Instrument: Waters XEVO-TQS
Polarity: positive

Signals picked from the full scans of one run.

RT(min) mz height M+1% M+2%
3.60 202.046 1.2e8 - -
3.60 202.174 1.2e8 - -
3.60 201.982 1.1e8 - -
3.60 202.238 1.1e8 - -
3.60 201.918 1.1e8 - -
3.60 202.302 1.1e8 - -
3.60 201.854 1.1e8 - -
3.60 202.366 1.0e8 - -
3.60 201.790 1.0e8 - -
3.60 202.430 9.2e7 - -
3.60 201.726 8.9e7 - -
3.60 201.662 7.6e7 - -
3.60 202.494 5.9e7 - -
3.64 609.369 3.6e7 - -
3.66 714.278 6.8e7 - -
3.66 733.736 4.1e7 - -
3.68 733.416 5.5e7 - -
3.68 733.480 5.0e7 - -
3.68 730.152 4.8e7 - -
3.68 733.544 4.5e7 - -
3.68 733.608 4.3e7 - -
3.73 327.074 3.5e7 - -
3.81 737.961 8.4e7 - -
3.81 737.769 8.3e7 - -
3.81 737.897 8.3e7 - -
3.81 737.833 8.2e7 - -
3.81 738.025 8.1e7 - -
3.81 737.705 7.9e7 - -
3.81 738.153 7.5e7 - -
3.81 737.641 7.3e7 - -
3.81 737.577 7.1e7 - -
3.81 737.513 6.6e7 - -
3.81 738.281 6.3e7 - -
3.81 738.345 6.2e7 - -
3.81 738.409 5.7e7 - -
3.81 737.385 4.5e7 - -
3.83 738.089 7.8e7 - -
3.83 738.217 7.1e7 - -
3.83 737.449 5.8e7 - -
3.83 738.473 4.8e7 - -
3.92 736.873 3.7e7 - -
3.96 750.954 3.9e7 - -
3.96 327.266 3.8e7 - -
4.02 834.162 3.4e7 - -
4.07 609.369 3.7e7 - -
4.13 240.074 3.4e7 - -
4.21 734.120 3.1e7 - -
4.23 612.377 3.2e7 - -
4.23 515.850 3.0e7 - -
4.32 240.010 3.3e7 - -
4.45 240.330 3.4e7 - -
4.45 760.491 3.0e7 - -
4.47 240.394 3.3e7 - -
4.47 515.850 2.8e7 - -
4.57 686.627 2.9e7 - -
4.59 734.120 2.9e7 - -
4.63 757.355 3.2e7 - -
4.64 709.221 3.3e7 - -
4.68 536.013 3.1e7 - -
4.70 834.226 3.0e7 - -
4.72 515.850 3.0e7 - -
4.80 240.010 3.2e7 - -
4.80 535.757 2.9e7 - -
4.80 326.433 2.9e7 - -
4.85 104.156 1.3e8 - -
4.85 104.028 1.3e8 - -
4.85 104.092 1.3e8 - -
4.85 103.900 1.3e8 - -
4.85 104.284 1.3e8 - -
4.85 104.220 1.3e8 - -
4.85 103.836 1.3e8 - -
4.85 104.348 1.1e8 - -
4.85 103.708 1.0e8 - -
4.85 103.644 9.1e7 - -
4.85 104.412 7.7e7 - -
4.85 104.476 4.0e7 - -
4.85 240.074 3.3e7 - -
4.87 103.964 1.3e8 - -
4.87 103.772 1.2e8 - -
4.87 103.580 4.8e7 - -
4.91 834.290 2.9e7 - -
4.93 714.726 2.8e7 - -
5.03 513.737 4.0e7 - -
5.06 686.563 3.0e7 - -
5.08 240.394 3.3e7 - -
5.08 535.885 3.1e7 - -
5.08 535.949 3.0e7 - -
5.08 714.982 2.9e7 - -
5.12 101.147 9.4e7 - -
5.12 101.019 9.4e7 - -
5.12 101.083 9.4e7 - -
5.12 101.211 9.1e7 - -
5.12 100.955 8.7e7 - -
5.12 101.275 8.3e7 - -
5.12 100.891 8.1e7 - -
5.12 100.827 7.8e7 - -
5.12 101.339 7.6e7 - -
5.12 100.763 7.2e7 - -
5.12 100.698 6.2e7 - -
5.12 100.634 5.2e7 - -
